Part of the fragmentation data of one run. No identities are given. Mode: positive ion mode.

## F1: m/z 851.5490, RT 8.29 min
above 20% of base peak: 851.5490
5-20%: 184.0732 283.0179
below 5%: 521.3071 571.3049 572.3090 848.5038 848.5502 849.5322

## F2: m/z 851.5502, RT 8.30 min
above 20% of base peak: 851.5497
5-20%: 184.0768 521.3065
below 5%: 185.0755 283.0239 353.2326 571.3047 572.3241 575.5122 597.4848 848.5200 849.5345

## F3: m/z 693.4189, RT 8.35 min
above 20% of base peak: 693.4175
5-20%: 282.2797 413.1736 521.3101 575.4973 597.4865
below 5%: 128.9527 205.1450 226.9496 263.2389 337.2805 519.2499 576.4987 691.4631

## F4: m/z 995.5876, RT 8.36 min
above 20% of base peak: 993.5742 995.5849
below 5%: 337.2684

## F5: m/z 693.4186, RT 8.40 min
above 20% of base peak: 693.4213
5-20%: 81.0680 120.9651 197.0817 282.2819 413.1797 521.3163 522.3138 575.5026 576.5054 597.4791 598.4846 599.4924
below 5%: 240.2415

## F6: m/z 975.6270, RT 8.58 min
above 20% of base peak: 306.2781 337.2744 338.2740 353.2702 633.5084
5-20%: 261.2178 279.2337 280.2364 282.2803 297.2440 308.2929 354.2757 371.2827 379.2838 573.4893 575.5036 615.4948 616.4967 634.5178
below 5%: 339.2862 531.3994 613.4768

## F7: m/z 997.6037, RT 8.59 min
above 20% of base peak: 995.5892 997.6028
5-20%: 306.2792 379.2802 644.0079 683.3652
below 5%: 599.5037 993.5704 994.5734

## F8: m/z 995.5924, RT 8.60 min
above 20% of base peak: 995.5903
5-20%: 683.3594
below 5%: 991.5557 993.5667

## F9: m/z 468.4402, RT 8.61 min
above 20% of base peak: 311.2928 368.3542 369.3564 468.4396
5-20%: 102.0922 109.1013 123.1144 312.2965 328.3182 343.2206 394.3768

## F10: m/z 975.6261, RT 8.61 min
above 20% of base peak: 279.2333 306.2816 337.2752 338.2791 353.2678 615.4957 633.5056 634.5165
5-20%: 95.0875 269.1730 280.2370 282.2837 304.2667 351.2578 354.2722 355.2734 371.2819 531.4064 575.5070 613.4769 616.5005 635.5064

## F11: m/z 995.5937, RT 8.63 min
above 20% of base peak: 995.5917
5-20%: 683.3647
below 5%: 200.9496 575.4958 684.3696 715.3596 991.5635 993.5669

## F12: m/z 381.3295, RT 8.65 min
above 20% of base peak: 129.0480 145.0423 363.3187 381.3299
5-20%: 111.0385 127.0301 130.0458 159.1194 237.1101 337.2023 364.3198 365.2990 379.1734
below 5%: 263.1646 319.1473

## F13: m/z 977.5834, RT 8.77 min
above 20% of base peak: 977.5819
5-20%: 282.2807 306.2796 307.2826 575.5027
below 5%: 95.0877 277.2143 313.2723 339.2909 353.2673 369.2655 576.5143 599.5158 633.5112

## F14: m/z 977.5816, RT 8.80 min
above 20% of base peak: 977.5820
5-20%: 306.2791 307.2845 337.2744 575.4999
below 5%: 184.0770 279.2263 282.2779 339.2935 576.5065 599.5076 681.3380 815.5173 975.5821

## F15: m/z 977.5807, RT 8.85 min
above 20% of base peak: 977.5812
5-20%: 306.2776
below 5%: 109.1031 263.2396 277.2159 282.2797 307.2849 575.5022 576.5158 683.3742 697.3387 699.3526 975.5745

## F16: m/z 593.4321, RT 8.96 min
above 20% of base peak: 137.0601 188.0706 205.0971 389.3397
5-20%: 138.0644 146.0596 189.0762 390.3429
below 5%: 437.2116 493.3879 591.2632

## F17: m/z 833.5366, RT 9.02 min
above 20% of base peak: 575.5053 576.5078 833.5362
5-20%: 95.0853 184.0724 313.2714 521.3049 577.5197 651.4510 831.5220
below 5%: 239.2352 413.2166 507.4052 553.2810

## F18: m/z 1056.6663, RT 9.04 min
above 20% of base peak: 552.5012 553.5016 570.5085 571.5116
5-20%: 262.2523 280.2638 534.4872 535.4942 554.5077 572.5151
below 5%: 245.2273 263.2440 272.2578 281.2664 298.2746 316.2871 344.2837 516.4744

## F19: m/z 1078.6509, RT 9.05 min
above 20% of base peak: 1078.6488

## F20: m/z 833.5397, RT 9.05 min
above 20% of base peak: 575.5051 831.5257 833.5393
5-20%: 109.0997 121.0992 123.1185 184.0720 263.2368 313.2711 576.5067 577.5260 578.5255 651.4741 775.4573 830.5246

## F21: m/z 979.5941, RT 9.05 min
above 20% of base peak: 979.5964
5-20%: 306.2767 575.5046 975.5604 976.5692 977.5721
below 5%: 282.2796 304.2594 307.2850 339.2836 576.5109 599.5017 635.5317 683.3466 699.3471 833.5430

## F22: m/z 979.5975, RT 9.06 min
above 20% of base peak: 979.5961
5-20%: 306.2798
below 5%: 282.2801 304.2651 305.2635 307.2811 339.2905 353.2690 575.5117 576.4944 577.4967 599.5015 617.5146 683.3645 684.3690 685.3676 699.3513 700.3635 817.5453 975.5547 976.5627 977.5904

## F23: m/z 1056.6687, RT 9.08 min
above 20% of base peak: 552.5018 553.5026 570.5080 571.5131
5-20%: 261.2253 262.2567 272.2543 280.2648 298.2747 457.2292 534.4869 554.5090 572.5198 573.5137 907.4916 979.5882 995.6056 996.5937 1053.7771

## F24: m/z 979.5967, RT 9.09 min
above 20% of base peak: 979.5968
below 5%: 282.2795 306.2826 575.5065 683.3638 684.3654 699.3554 700.3593 817.5439

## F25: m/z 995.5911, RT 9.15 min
above 20% of base peak: 867.4728 977.5757 978.5818 995.5920
5-20%: 120.9639 463.1429 535.1641 547.2242 597.4917 599.4976 683.3651 742.3724 755.3799 825.4525 826.4664 827.4836 843.4677 855.4601 868.4676 907.5007 979.5824 993.5684

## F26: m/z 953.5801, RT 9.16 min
above 20% of base peak: 335.2613 337.2736 953.5812
5-20%: 229.1438 279.2361 351.2538 353.2760 491.3799 613.4846 631.4951 775.5290
below 5%: 109.1015 261.2198 313.2705 336.2529 352.2651 659.3652 697.3384 698.3409 757.5200

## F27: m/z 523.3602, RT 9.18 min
above 20% of base peak: 523.3612
5-20%: 137.0598 184.0707 521.3460
below 5%: 163.0770 179.0702 521.3001

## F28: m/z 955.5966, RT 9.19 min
above 20% of base peak: 277.2162 337.2744 338.2774 351.2539 613.4821 614.4859 953.5786
5-20%: 179.1434 335.2564 339.2819 352.2569 615.4935 775.5370 955.5860
below 5%: 241.1961 259.2103 278.2184 333.2415 336.2621 491.3754 595.4770 631.4951

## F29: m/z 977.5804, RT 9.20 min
above 20% of base peak: 977.5809
below 5%: 282.2793 306.2806 337.2735 575.5035 683.3647 684.3729 697.3416 698.3423 699.3595 815.5322

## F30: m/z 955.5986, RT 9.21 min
above 20% of base peak: 277.2166 337.2746 351.2537 613.4828 614.4859
5-20%: 135.1178 179.1425 259.2052 278.2188 338.2780 352.2587 615.4905
below 5%: 149.1336 295.2264 333.2415 335.2568 353.2635 513.3048 631.4939 775.5356 776.5357 953.5748

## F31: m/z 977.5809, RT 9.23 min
above 20% of base peak: 977.5800
below 5%: 161.1330 282.2824 306.2814 337.2708 575.5002 576.5044 597.4183 599.5107 615.5009 683.3613 684.3615 697.3404 698.3434 699.3533 700.3626 815.5446 835.5688

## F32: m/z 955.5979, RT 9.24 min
above 20% of base peak: 179.1424 277.2169 337.2733 351.2543 613.4823 614.4885
5-20%: 278.2216 295.2286 338.2778 352.2573 615.4917
below 5%: 95.0854 121.1014 135.1174 149.1327 161.1324 180.1473 353.2688 597.4142 631.4935 775.5325 955.5869

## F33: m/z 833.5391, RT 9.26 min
above 20% of base peak: 833.5377
5-20%: 521.3098 575.5040 576.5084
below 5%: 95.0877 184.0742 245.2277 335.2199 351.2511 522.3163 553.2984 555.3046 565.3974 577.5157 653.4667 671.4860 689.3840 689.6416 777.4649 830.5152 831.5201 831.5657

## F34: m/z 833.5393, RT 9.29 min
above 20% of base peak: 575.5062 833.5399
5-20%: 184.0740 521.3052 576.5045
below 5%: 109.1024 200.9515 239.2411 263.2427 335.2209 522.3101 553.3055 554.3096 565.3931 575.4125 577.5187 653.4726 655.4946 748.4537 749.4508 762.5068 831.5348

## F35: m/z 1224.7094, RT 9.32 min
above 20% of base peak: 1224.7079
below 5%: 820.5580 821.5415 1060.6349

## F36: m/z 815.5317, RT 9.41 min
above 20% of base peak: 184.0738 635.4709 815.5292
5-20%: 185.0787 637.4778 759.4534 761.4656
below 5%: 86.0966 339.2921 519.2900 537.2980 585.4111 636.4670 760.4551 762.4730

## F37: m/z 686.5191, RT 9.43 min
above 20% of base peak: 262.2529 263.2575 280.2661
5-20%: 183.0602 195.0991 233.2284 244.2275 250.2524 251.2506 265.1034 283.2656 488.4478 489.4424 506.4519 507.4477 683.3561 683.4365

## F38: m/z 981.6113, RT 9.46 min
above 20% of base peak: 981.6125
5-20%: 306.2808 979.5956
below 5%: 282.2797 283.2802 307.2848 353.2724 575.4992 576.5065 599.5115 683.3618 685.3780 686.3891 697.3449 699.3566 700.3627 815.5230 819.5587 977.5793 978.5737

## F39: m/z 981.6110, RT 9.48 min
above 20% of base peak: 979.5969 981.6084
5-20%: 306.2822
below 5%: 683.3649

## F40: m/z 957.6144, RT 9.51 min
above 20% of base peak: 279.2330 337.2742 338.2781 353.2686 615.4978 616.5010 953.5792 954.5844 955.5944
5-20%: 243.2105 261.2216 280.2372 335.2582 354.2727 633.5087 777.5516 778.5527 957.6041
below 5%: 423.2764 617.5059 741.5260 759.5481

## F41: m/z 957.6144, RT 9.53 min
above 20% of base peak: 279.2323 337.2745 338.2762 353.2688 615.4973 616.5048 953.5818 954.5831 955.5940
5-20%: 261.2226 335.2574 354.2696 617.5043 759.5433 777.5500 778.5578 957.6094
below 5%: 263.2375 491.3698 633.5083 659.3607 760.5441

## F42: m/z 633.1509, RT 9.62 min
above 20% of base peak: 633.1503
5-20%: 357.0685
below 5%: 223.0645 224.0600 225.0617 266.9933 269.0013 283.2588 286.0061 287.0057 299.0628 300.0604 301.0619 311.2968 355.0665 356.0707 358.0632 360.0286 361.0261 373.0987 374.1021 631.4719

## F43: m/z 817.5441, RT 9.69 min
above 20% of base peak: 817.5441
5-20%: 184.0735 521.3090 537.3059
below 5%: 319.2251 335.2585 337.2724 522.3127 538.3063 815.5223

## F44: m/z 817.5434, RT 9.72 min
above 20% of base peak: 817.5438
5-20%: 184.0737 521.3088 537.3042
below 5%: 319.2219 337.2736 522.3126 538.3068 539.3121 639.4926 815.5359

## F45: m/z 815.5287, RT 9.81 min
above 20% of base peak: 815.5277
5-20%: 184.0742 521.3108 535.2861
below 5%: 185.0781 317.2102 318.2116 337.2734 338.2734 519.2963 522.3115 523.3156 536.2938 537.2941 637.4801 812.6117

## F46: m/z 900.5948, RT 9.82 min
above 20% of base peak: 597.4894 598.4928 900.6024
5-20%: 188.0923 220.0366 599.4933
below 5%: 121.1007 184.0752 268.0588 286.0680 304.0800 815.5203 816.5181 817.5217 865.5483

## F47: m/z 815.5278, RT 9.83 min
above 20% of base peak: 815.5284
5-20%: 184.0732 521.3076 535.2877
below 5%: 146.9807 163.0391 259.2044 277.2176 311.1498 317.2090 337.2715 522.3077 523.3177 536.2891 537.2905 587.5493 637.4796 638.4734 761.4843 812.6225 813.3933 813.5084

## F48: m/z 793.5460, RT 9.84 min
above 20% of base peak: 184.0735
5-20%: 185.0761 277.2149 337.2744 351.2554 613.4826 614.4878 735.4599
below 5%: 125.0002 146.9811 149.1331 179.1429 278.2209 338.2811 352.2590 421.2300 611.4585 612.4712 615.4995 724.5392 737.4828

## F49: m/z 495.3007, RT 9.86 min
above 20% of base peak: 495.3004
below 5%: 123.0417 137.0575 184.0716 184.8884 185.8886 193.0847 195.0969 197.0817 237.1132 251.0885 493.2378 493.3145

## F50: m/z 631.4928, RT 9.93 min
above 20% of base peak: 177.0548
5-20%: 95.0880 145.0273 163.0410 165.0534 178.0549 277.2149 285.0104 337.2731 629.4639 629.5114

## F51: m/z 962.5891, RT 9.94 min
above 20% of base peak: 962.5887
5-20%: 681.3466 683.3610
below 5%: 682.3497 684.3658 799.5336

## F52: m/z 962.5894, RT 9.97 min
above 20% of base peak: 962.5882
5-20%: 681.3465 683.3624
below 5%: 682.3478 684.3630 799.5327

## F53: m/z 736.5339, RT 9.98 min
above 20% of base peak: 736.5330
5-20%: 184.0732
below 5%: 185.0750 304.2627 306.2819 433.2325 482.3117

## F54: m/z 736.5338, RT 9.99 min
above 20% of base peak: 736.5330
5-20%: 184.0733
below 5%: 185.0774 304.2627 305.2692 306.2776 308.2917 313.2748 320.2607 433.2292 434.2329 482.3036 619.4722 734.5685

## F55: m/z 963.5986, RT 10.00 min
above 20% of base peak: 961.5855 963.5995
5-20%: 681.3442
below 5%: 683.3646 684.3705

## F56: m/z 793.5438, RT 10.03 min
above 20% of base peak: 184.0734 736.5319 793.5440
5-20%: 497.3120 537.3019 737.5322 791.5280
below 5%: 86.0978 125.0971 146.9828 185.0764 186.0803 279.2307 313.2705 337.2745 353.2711 437.2036 538.3054 611.4713 735.4575 738.5413 789.6143

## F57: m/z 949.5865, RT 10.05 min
above 20% of base peak: 949.5860
below 5%: 177.0548 184.0712 327.1446 507.2902 669.3400 670.3644 683.3624 684.3710 782.5692 787.5394 809.5879 819.5638

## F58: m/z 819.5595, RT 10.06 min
above 20% of base peak: 819.5590
5-20%: 523.3256 817.5421
below 5%: 71.0871 97.1031 184.0743 185.0763 201.0761 255.1209 319.2246 335.2603 339.2916 521.3109 524.3305 525.3295 537.3029 538.3078 637.4787 638.4796 761.4655 762.5011 817.3543

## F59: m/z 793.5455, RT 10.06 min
above 20% of base peak: 184.0731 793.5409
5-20%: 185.0776 195.0031 279.2326 337.2715 735.4615 791.5272
below 5%: 111.0820 149.1330 161.1305 186.0825 197.0789 351.2512 353.2695 463.2650 511.3567 611.4604 613.4767 615.4968 736.5212 790.6122

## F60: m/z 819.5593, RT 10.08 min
above 20% of base peak: 817.5430 819.5587
5-20%: 521.3096 523.3226 537.3015
below 5%: 524.3281 538.3145

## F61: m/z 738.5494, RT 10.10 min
above 20% of base peak: 738.5491
below 5%: 184.0732 306.2790 433.2339 597.4858 619.4695 736.5361

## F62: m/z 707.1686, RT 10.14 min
above 20% of base peak: 707.1689
below 5%: 184.0703 223.0639 224.0645 225.0549 282.0489 285.0081 287.0100 299.0648 300.0585 301.0604 341.0191 355.0704 356.0664 357.0739 358.0703 359.0283 360.0306 361.0233 373.0978 431.0892 705.5183

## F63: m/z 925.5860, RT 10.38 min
above 20% of base peak: 925.5869
5-20%: 683.3593
below 5%: 300.2583 338.2807 600.5099 645.3513 684.3664 685.3668 763.5339 764.5225 922.0087

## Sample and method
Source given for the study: food metagenome
MS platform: maXis
Preparation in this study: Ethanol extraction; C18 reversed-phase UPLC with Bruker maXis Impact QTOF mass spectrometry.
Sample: material: food; method: C18 RP-UPLC, Bruker maXis Impact QTOF; extract: ethanol
Project: ONR - Human Diet - QTOF
MassIVE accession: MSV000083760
